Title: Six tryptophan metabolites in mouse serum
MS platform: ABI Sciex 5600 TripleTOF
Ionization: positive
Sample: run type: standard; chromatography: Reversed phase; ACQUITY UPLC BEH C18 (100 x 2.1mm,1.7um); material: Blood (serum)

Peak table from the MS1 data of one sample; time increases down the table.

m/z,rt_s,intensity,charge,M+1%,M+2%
126.9591,241,7.7e1,-,-,-
131.1168,241,3.5e1,-,-,-
135.9260,241,1.9e1,-,-,-
436.3395,244,1.1e2,-,-,-
171.0991,244,9.5e1,-,-,-
185.9238,244,7.0e1,-,-,-
292.1027,246,5.8e1,-,-,-
177.0903,246,4.9e1,-,-,-
56.9643,246,4.2e1,-,-,-
512.7685,246,3.2e1,-,-,-
69.0438,246,3.0e1,-,-,-
230.8897,246,2.4e1,-,-,-
157.0841,249,4.4e2,-,-,-
183.0989,249,1.1e2,-,-,-
241.8823,249,5.4e1,-,-,-
149.0755,251,5.7e2,-,-,-
194.0747,251,4.5e2,-,-,-
217.0628,251,3.1e2,-,-,-
375.8497,251,5.0e1,-,-,-
134.0815,251,4.1e1,-,-,-
257.2483,251,3.7e1,-,-,-
190.0498,254,3.8e2,-,-,-
181.0838,254,1.8e2,-,-,-
279.1601,254,8.0e1,-,-,-
519.1371,254,6.8e1,-,-,-
372.0992,254,6.1e1,-,-,-
143.0804,254,5.9e1,-,-,-
69.0121,254,5.2e1,-,-,-
245.8904,254,5.0e1,-,-,-
151.1126,254,4.4e1,-,-,-
223.9063,254,4.2e1,-,-,-
227.0874,254,3.7e1,-,-,-
75.0436,254,3.6e1,-,-,-
94.9650,254,2.8e1,-,-,-
257.1477,257,9.8e1,-,-,-
274.0931,257,5.7e1,-,-,-
209.0776,257,4.7e1,-,-,-
331.2119,257,3.4e1,-,-,-
216.9203,257,2.8e1,-,-,-
114.0913,259,4.7e2,-,-,-
